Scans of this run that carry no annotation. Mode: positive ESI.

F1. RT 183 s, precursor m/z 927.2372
927.2349 100
463.1453 29
765.1818 15
464.1355 8
463.1021 5
571.2320 5
465.1102 5
766.1816 5

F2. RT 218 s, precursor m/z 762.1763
463.1422 100
464.1443 12
649.1140 7
303.0493 6
314.1401 6
365.0850 5
331.0958 5
465.1456 4
631.0974 4

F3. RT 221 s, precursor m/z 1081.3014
303.0506 100
177.0548 42
304.0567 20
291.0852 19
465.1031 16
466.1053 7
339.1134 6
419.1983 5

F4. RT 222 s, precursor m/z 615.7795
304.0536 100
303.0516 97
305.0549 51
534.7537 15
535.2566 10
136.0772 9
525.7507 8
145.0514 5
457.2000 3
526.2445 3
535.7581 3
137.0820 3
527.2764 2
592.3790 2

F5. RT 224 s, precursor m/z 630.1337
331.1011 100
303.0504 73
325.0344 17
377.0203 17
419.0319 14
324.0217 14
395.0293 13
503.0483 13
219.0165 11
304.0514 11
332.1063 9
476.0786 8
487.0905 8
85.0284 8
610.3950 7
592.3950 6
334.0601 6
365.0701 5
401.0209 5
185.0434 5
431.3429 5
261.0359 5
535.7648 5
378.0291 5
485.0393 4
521.0554 4

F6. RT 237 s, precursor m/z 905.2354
303.0500 100
163.0403 25
304.0538 15
277.0703 13
231.0671 7
814.4533 6
97.0299 5
465.1065 5
167.0321 4
295.0847 4
574.3778 4
145.0500 4
443.3144 4
647.2982 4
305.0581 3
135.0813 3
735.8109 3
164.0418 3
815.4590 3
85.0300 3
115.0382 3
259.0757 3
149.0267 3
605.3662 3

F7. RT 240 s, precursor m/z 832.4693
814.4584 100
754.4374 96
815.4619 53
755.4414 46
574.3760 28
592.3862 23
634.3981 14
816.4704 10
756.4443 10
593.3884 10
575.3785 9
435.2758 9
545.3486 8
255.2125 8
635.3976 6
652.4083 6
546.3502 4
653.4085 4
796.4503 3
576.3834 3
594.3972 2
817.4645 2
757.4521 2
436.2795 2
577.3418 2
273.2243 2
145.0507 2
161.0989 2
256.2132 2
636.4053 2
165.0913 2
736.4282 2
577.3868 2
161.1339 1
430.3294 1
178.1241 1

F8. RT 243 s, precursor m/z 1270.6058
1270.6055 100
1210.5844 29
1211.5884 17
1212.5892 6
1030.5211 6
1090.5415 5
1048.5316 4
1091.5439 3
1031.5276 3
1213.5947 2
1049.5372 2
412.3220 2
163.0614 2
1108.5519 2
652.4054 2
472.3428 2
145.0505 2
255.2114 2
814.4596 2
273.2214 1
592.3855 1
634.3929 1
383.2958 1
1092.5460 1
574.3747 1
1032.5323 1
325.1141 1
1109.5587 1
430.3347 1
1001.4896 1
133.0495 1
754.4373 1
653.4110 1
127.0398 1
815.4605 1
295.1039 1

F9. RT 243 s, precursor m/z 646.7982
535.7620 100
536.2628 65
616.7873 49
526.7568 45
646.7975 43
457.2057 39
527.2562 36
617.2899 35
565.7709 28
592.3857 24
536.7648 21
457.7079 20
566.2737 18
527.7590 16
556.7679 14
512.2426 11
557.2672 11
145.0512 11
617.7928 9
458.2084 8
127.0401 7
430.3325 7
512.7432 7
163.0616 7
412.3218 6
255.2124 6
161.1325 6
566.7756 5
537.2705 5
574.3729 5
593.3889 5
115.0394 5
97.0289 5
121.0653 4
273.2219 4
85.0305 4

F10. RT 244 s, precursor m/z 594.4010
576.3900 100
577.3926 43
255.2117 39
435.2747 23
594.4011 20
578.3941 9
256.2155 8
161.1333 8
436.2792 7
273.2222 6
547.3647 3
147.1169 3
149.0977 3
159.1186 2
162.1357 2
145.1020 2
127.0394 1
91.0402 1
274.2267 1
548.3689 1
163.1132 1
574.3752 1
131.0865 1
145.0504 1
519.3332 1
579.3895 1

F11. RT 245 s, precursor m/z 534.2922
457.2072 100
527.7657 69
528.2648 27
457.7084 26
414.3373 19
161.1353 19
255.2114 18
432.3487 13
273.2238 11
145.0508 10
435.2752 9
458.2108 8
415.3384 7
528.7662 6
147.1190 6
163.0589 6
163.0417 6
97.0301 5
149.0957 4
115.0387 4
127.0389 4
433.3552 4
529.2692 4
133.0510 4
256.2159 3
448.3406 3
274.2280 3
162.1371 3
430.3315 3
85.0673 3
456.1993 2
149.1327 2
135.1190 2
146.0555 2
112.0785 2
458.7076 2

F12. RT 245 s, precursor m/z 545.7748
457.2064 100
535.7610 76
457.7079 47
536.2640 46
527.7643 32
528.2655 25
536.7635 21
458.2102 15
161.1326 14
255.2116 13
528.7639 11
414.3359 9
145.0509 9
273.2209 7
537.2647 7
432.3463 7
430.3333 6
415.3379 5
149.0966 4
435.2753 4
448.3432 4
127.0407 4
256.2148 4
512.2419 3
479.1377 3
526.7560 3
162.1349 3
97.0292 3
147.1171 3
85.0301 3
163.0623 3
529.2598 3
115.0392 3
527.2587 2
543.7621 2
519.7528 2

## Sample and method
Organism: Solanum lycopersicum
Acquired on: maXis
Origin: USA
Method: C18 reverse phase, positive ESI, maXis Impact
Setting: Farmer's Market
Strain: cherry tomato
Extract: ethanol-water (19:1)
Material: tomato fruit
Treatment: fresh
Data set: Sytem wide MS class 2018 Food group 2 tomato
